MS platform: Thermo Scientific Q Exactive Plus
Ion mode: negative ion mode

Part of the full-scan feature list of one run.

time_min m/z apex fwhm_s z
14.30 312.2545 1.2e5 3 1
14.31 84.0091 1.0e6 2 -
14.31 524.2993 2.3e5 6 1
14.32 495.2957 1.1e5 2 1
14.33 481.2990 4.4e5 9 -
14.33 144.9233 7.5e5 2 -
14.33 606.2409 1.5e5 3 1
14.33 106.0410 1.3e5 2 -
14.34 577.3741 2.1e5 3 1
14.35 497.2577 1.6e5 6 1
14.35 482.3025 1.4e5 8 1
14.37 144.9234 8.8e5 7 -
14.37 297.2434 8.7e4 5 -
14.37 344.2804 3.9e5 3 1
14.37 522.3256 1.3e5 12 -
14.37 383.2911 1.0e5 3 1
14.38 451.2699 1.2e5 2 1
14.39 589.3029 4.8e5 3 -
14.41 351.2028 5.8e5 3 1
14.41 305.1973 1.0e5 3 -
14.41 390.2138 8.7e4 3 -
14.41 106.0410 3.8e5 2 -
14.41 547.3487 1.5e5 3 1
14.43 555.2841 1.3e5 7 1
14.43 401.2332 1.2e5 3 1
14.43 623.4159 4.5e5 3 1
14.43 339.2151 1.2e5 3 1
14.43 356.2441 1.0e5 2 1
14.46 407.2438 1.1e5 3 1
14.47 106.0410 8.3e5 2 -
14.47 353.2309 1.3e5 3 1
14.48 696.3010 9.8e4 5 1
14.49 169.0254 9.2e5 2 1
14.49 674.3190 1.3e5 6 1
14.49 326.2699 8.8e4 3 1
14.50 589.3029 9.9e5 4 1
14.50 124.0015 9.0e5 49 -
14.50 611.2845 1.8e5 4 1
14.51 106.0410 6.4e5 2 -
14.51 327.2329 4.2e5 3 1
14.51 101.9808 4.0e5 50 -
14.51 196.0363 2.5e5 5 1
14.51 270.9426 2.4e5 8 1
14.51 512.3227 2.2e5 2 1
14.51 327.1269 2.0e5 2 -
14.51 621.5207 1.6e5 7 1
14.51 132.8678 1.4e5 4 -
14.51 346.1007 1.1e5 2 -
14.51 395.1403 9.5e4 3 1
14.52 487.1131 2.1e5 3 1
14.52 526.1240 1.7e5 3 1
14.52 785.6008 9.2e4 26 -
14.56 409.3068 7.9e5 3 1
14.56 285.2433 4.8e5 3 1
14.56 360.2673 3.6e5 3 1
14.56 387.2862 1.5e5 3 1
14.56 587.2870 1.3e5 3 -
14.56 378.3009 9.9e4 3 1
14.57 106.0409 3.0e5 2 -
14.59 163.1125 3.6e5 3 1
14.59 424.2489 1.9e5 3 1
14.60 353.2001 4.6e5 6 1
14.60 298.0055 2.2e5 14 -
14.60 582.5099 1.9e5 17 -
14.60 497.2177 1.5e5 3 1
14.60 139.9445 9.3e4 46 -
14.61 473.3116 2.9e5 3 1
14.61 512.3224 2.1e5 4 1
14.62 358.2418 9.8e4 2 1
14.63 327.2902 1.4e5 3 1
14.64 144.9233 1.0e6 6 -
14.64 483.2727 3.2e5 8 1
14.64 426.3012 1.6e5 5 1
14.65 106.0410 5.3e5 2 -
14.65 202.9082 1.0e5 12 -
14.65 549.2865 1.5e5 9 1
14.67 144.9233 1.1e6 3 -
14.67 303.2328 1.7e5 3 1
14.67 588.2972 1.4e5 9 -
14.67 566.3152 9.9e4 8 1
14.71 639.4948 2.7e5 12 1
14.72 144.9234 9.0e5 3 -
14.73 585.3431 1.3e5 3 1
14.75 607.3849 3.7e5 3 1
14.75 392.3169 2.0e5 5 1
14.76 183.9343 3.4e5 39 -
14.77 169.0254 7.6e5 3 -
14.77 635.5001 1.1e5 5 1
14.79 471.3326 2.2e5 3 1
14.80 231.9316 6.1e5 5 -
14.80 379.1581 3.7e5 5 1
14.80 101.9337 3.2e5 9 1
14.80 99.9258 3.0e5 28 1
14.80 596.4895 2.6e5 4 1
14.80 187.9419 1.4e5 5 -
14.80 98.9391 1.3e5 9 -
14.80 398.1320 1.2e5 3 1
14.81 134.8946 1.9e5 19 -
14.81 377.2728 1.7e5 10 1
14.81 134.8651 8.5e4 9 -
14.82 106.0410 5.1e5 1 -
14.82 116.9208 4.1e5 9 1
14.82 113.9261 1.6e5 12 -
14.82 169.0254 5.9e5 4 -
14.82 132.8678 1.3e5 9 -
14.83 145.9236 2.2e5 11 1
14.84 421.2265 2.6e5 5 1
14.84 391.2620 2.3e5 3 1
14.84 473.3118 2.0e5 3 1
14.84 142.9289 1.0e5 10 -
14.85 83.0251 8.8e4 2 -
14.86 106.0410 6.5e5 3 1
14.86 279.2329 1.4e5 6 1
14.86 586.5050 1.4e5 9 1
14.87 365.2463 1.3e5 2 -
14.88 116.9284 6.5e5 14 -
14.88 397.2264 2.0e5 5 1
14.88 475.3429 1.0e5 3 1
14.89 503.2140 1.2e5 4 1
14.89 354.3014 1.2e5 2 1
14.90 606.2411 6.4e5 4 1
14.90 667.5628 2.0e5 13 -
14.90 625.5158 1.3e5 7 1
14.90 375.1847 2.6e5 6 1
14.91 329.2486 8.5e4 3 1
14.92 124.0015 7.1e5 8 -
14.92 298.0057 1.8e5 5 -
14.92 383.3530 1.5e5 12 1
14.94 106.0410 6.9e5 2 -
14.96 325.1842 7.2e5 15 1
14.96 421.1903 9.9e4 6 1
14.97 668.5662 9.1e4 13 1
14.98 628.5518 2.0e5 17 1
14.99 116.9208 3.2e5 10 -
14.99 645.5419 1.2e5 5 1
14.99 405.1736 1.1e5 3 1
14.99 653.3010 9.3e4 6 1
15.01 106.0410 8.4e5 1 -
15.02 402.3012 1.9e5 3 1
15.03 441.2525 1.0e5 5 1
15.04 191.0074 3.9e5 21 -
15.04 168.9867 1.5e5 21 -
15.05 84.9907 6.2e5 5 -
15.05 173.9784 1.3e5 20 -
15.05 258.9948 1.0e5 20 -
15.06 106.0410 8.6e5 2 1
15.06 298.0056 2.1e5 13 1
15.10 368.3168 2.1e5 3 1
15.14 106.0410 1.0e6 2 1
15.14 90.0097 1.2e5 2 -
15.14 428.3168 2.2e5 3 1
15.15 144.9234 7.7e5 2 -
15.16 116.9285 2.9e5 2 -
15.17 100.9336 9.8e5 2 -
15.18 299.2591 1.6e5 3 1
15.18 481.1569 1.8e5 3 1
15.18 520.1679 1.1e5 3 1
15.19 124.0015 7.8e5 13 1
15.20 101.9808 5.1e5 21 -
15.21 146.9659 2.4e5 8 -
15.24 116.9284 7.7e5 3 -
15.24 394.3324 6.3e5 3 1
15.24 475.3276 1.3e5 3 1
15.24 174.0156 1.1e5 4 -
15.24 529.3051 9.2e4 5 1
15.24 117.9190 9.1e4 5 -
15.26 231.9317 5.4e5 4 -
15.26 116.9208 3.7e5 5 -
15.26 586.5052 3.0e5 3 1
15.26 616.5156 2.7e5 4 1
15.26 355.1582 2.5e5 5 1
15.26 255.2330 2.3e5 3 1
15.26 293.1794 1.9e5 4 1
15.26 107.0363 1.7e5 5 -
15.26 113.9262 1.7e5 5 -
15.26 265.1480 1.6e5 4 1
15.26 339.1998 1.4e5 5 1
15.26 187.9419 1.1e5 4 -
15.26 377.2728 1.0e5 4 1
15.26 131.0364 1.0e5 6 -
15.26 573.3312 9.5e4 4 1
15.26 128.0353 9.3e4 4 -
15.26 628.5520 8.6e4 4 1
15.26 383.3529 8.5e4 4 1
15.26 481.1570 2.2e5 3 1
15.28 84.0089 9.3e5 5 -
15.29 146.9659 2.9e5 3 -
15.29 84.9907 2.8e5 4 -
15.31 124.0015 5.1e5 3 1
15.31 101.9808 3.0e5 3 -
15.31 191.0074 2.2e5 3 1
15.31 655.5265 9.4e4 3 1
15.32 633.5062 1.2e5 5 1
15.33 84.0090 9.7e5 5 -
15.35 106.0410 9.3e5 2 -
15.35 453.3948 5.3e5 10 1
15.35 281.2485 3.1e5 3 1
15.35 381.1738 2.4e5 3 1
15.35 107.0363 1.2e5 2 -
15.35 145.0520 1.1e5 2 -
